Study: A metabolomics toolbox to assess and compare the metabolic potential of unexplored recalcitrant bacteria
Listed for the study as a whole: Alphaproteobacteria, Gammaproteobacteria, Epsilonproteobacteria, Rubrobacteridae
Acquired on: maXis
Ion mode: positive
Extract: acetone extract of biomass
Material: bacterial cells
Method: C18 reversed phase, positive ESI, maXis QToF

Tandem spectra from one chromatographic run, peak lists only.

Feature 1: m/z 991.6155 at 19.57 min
200.101, 8.74%; 214.118, 13.48%; 227.124, 8.65%; 257.135, 10.46%; 271.151, 16.00%; 329.157, 10.48%; 441.245, 9.55%; 529.298, 8.21%; 661.376, 8.62%; 733.396, 9.50%; 761.426, 9.00%; 833.484, 100.00%; 834.487, 37.45%; 835.490, 12.43%; 849.480, 88.28%; 850.483, 39.75%; 851.487, 9.96%; 991.613, 19.41%

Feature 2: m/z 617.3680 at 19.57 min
96.018, 5.69%; 197.078, 6.38%; 199.133, 6.70%; 242.112, 5.82%; 271.151, 7.32%; 285.130, 6.97%; 488.259, 10.18%; 488.759, 5.95%; 516.288, 5.41%; 523.296, 6.23%; 538.303, 91.26%; 538.804, 53.61%; 539.305, 21.35%; 546.299, 100.00%; 546.801, 64.21%; 547.304, 22.60%; 547.804, 5.46%; 594.363, 6.52%

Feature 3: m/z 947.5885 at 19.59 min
200.102, 11.79%; 242.112, 8.20%; 271.151, 15.33%; 301.125, 8.30%; 316.149, 9.38%; 329.156, 13.17%; 373.183, 12.98%; 441.243, 11.99%; 617.350, 8.20%; 689.369, 9.22%; 717.401, 9.22%; 789.458, 100.00%; 790.461, 43.65%; 791.462, 10.44%; 805.452, 97.17%; 806.457, 40.31%; 807.456, 8.32%; 947.588, 17.22%

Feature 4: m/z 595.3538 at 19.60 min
184.071, 5.66%; 199.134, 5.42%; 213.074, 5.00%; 241.105, 5.80%; 271.151, 6.34%; 466.243, 13.29%; 466.745, 5.05%; 494.272, 4.97%; 501.285, 6.34%; 502.291, 6.45%; 516.289, 76.03%; 516.791, 42.65%; 517.293, 17.49%; 524.286, 100.00%; 524.789, 56.01%; 525.289, 16.03%; 572.352, 8.27%; 573.322, 5.65%

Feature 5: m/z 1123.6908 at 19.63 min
271.151, 9.63%; 661.373, 5.51%; 793.455, 13.37%; 794.457, 9.71%; 865.472, 7.48%; 893.507, 8.62%; 921.536, 5.94%; 965.561, 84.28%; 966.564, 45.14%; 967.568, 18.16%; 981.558, 100.00%; 982.558, 49.34%; 983.565, 12.32%; 1123.693, 30.88%

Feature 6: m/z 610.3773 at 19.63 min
199.132, 3.55%; 255.230, 2.88%; 327.226, 13.12%; 610.377, 100.00%

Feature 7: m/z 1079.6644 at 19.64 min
199.093, 4.93%; 257.135, 7.89%; 271.151, 7.99%; 287.145, 4.88%; 417.209, 4.58%; 529.297, 6.65%; 573.324, 5.23%; 617.348, 5.91%; 749.427, 7.16%; 821.447, 8.68%; 849.478, 6.51%; 921.535, 86.62%; 922.539, 47.02%; 923.537, 12.22%; 937.530, 100.00%; 938.534, 46.46%; 939.537, 14.40%; 1079.668, 21.37%

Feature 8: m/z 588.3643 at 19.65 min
255.231, 2.32%; 588.364, 100.00%

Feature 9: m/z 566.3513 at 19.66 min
199.132, 3.62%; 226.952, 2.30%; 255.231, 2.70%; 566.352, 100.00%

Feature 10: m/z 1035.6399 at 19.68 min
214.117, 5.15%; 257.136, 6.89%; 271.151, 10.39%; 373.182, 5.10%; 441.246, 5.52%; 485.270, 5.28%; 529.298, 5.82%; 573.324, 5.48%; 705.400, 7.67%; 777.421, 7.43%; 805.453, 6.10%; 877.510, 90.62%; 878.514, 37.50%; 879.518, 10.25%; 893.505, 100.00%; 894.509, 47.61%; 895.511, 14.09%; 1035.640, 15.19%

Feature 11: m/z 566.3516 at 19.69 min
199.133, 1.95%; 226.951, 2.02%; 255.232, 2.42%; 566.352, 100.00%

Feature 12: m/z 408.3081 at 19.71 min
81.018, 78.52%; 94.026, 36.74%; 150.089, 10.63%; 164.104, 13.90%; 178.120, 19.15%; 192.136, 10.01%; 206.152, 15.80%; 221.174, 30.52%; 250.178, 100.00%; 251.181, 16.02%; 266.172, 29.30%; 283.262, 11.51%

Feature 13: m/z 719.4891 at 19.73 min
717.488, 1.86%; 719.489, 100.00%

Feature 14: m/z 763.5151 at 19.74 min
507.277, 0.50%; 763.516, 100.00%

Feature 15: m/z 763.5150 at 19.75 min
507.276, 0.54%; 763.515, 100.00%

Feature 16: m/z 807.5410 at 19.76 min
551.302, 0.69%; 807.542, 100.00%

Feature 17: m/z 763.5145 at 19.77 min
507.274, 0.54%; 763.516, 100.00%

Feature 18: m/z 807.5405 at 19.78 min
551.301, 0.85%; 807.542, 100.00%

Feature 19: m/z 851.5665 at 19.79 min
595.328, 0.99%; 851.568, 100.00%

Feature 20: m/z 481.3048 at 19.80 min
89.059, 0.84%; 133.086, 0.77%; 283.263, 5.14%; 284.266, 1.15%; 481.305, 100.00%

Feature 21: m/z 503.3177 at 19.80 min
89.059, 0.55%; 133.086, 0.62%; 283.263, 5.38%; 284.266, 1.07%; 503.318, 100.00%

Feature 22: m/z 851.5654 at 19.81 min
595.327, 0.93%; 716.484, 0.76%; 851.567, 100.00%

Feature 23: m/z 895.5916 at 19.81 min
639.355, 1.19%; 895.594, 100.00%

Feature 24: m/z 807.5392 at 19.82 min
551.301, 0.76%; 807.542, 100.00%

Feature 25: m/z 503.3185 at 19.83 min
89.060, 0.99%; 133.086, 0.71%; 283.263, 5.31%; 284.266, 1.16%; 503.318, 100.00%

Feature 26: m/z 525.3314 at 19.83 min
89.060, 0.62%; 283.263, 4.82%; 284.266, 1.33%; 525.330, 100.00%

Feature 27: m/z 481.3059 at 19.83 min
89.060, 0.74%; 133.085, 0.77%; 283.263, 3.57%; 284.266, 0.99%; 481.305, 100.00%

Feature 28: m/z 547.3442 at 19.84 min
89.060, 0.63%; 133.086, 0.51%; 283.263, 5.20%; 284.267, 1.19%; 547.344, 100.00%

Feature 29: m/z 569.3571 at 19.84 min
89.060, 0.70%; 133.086, 0.61%; 283.262, 4.44%; 284.266, 1.14%; 503.317, 0.87%; 569.356, 100.00%

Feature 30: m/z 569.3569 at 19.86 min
89.060, 0.76%; 133.086, 0.51%; 283.262, 4.97%; 284.266, 0.89%; 503.318, 0.95%; 569.356, 100.00%
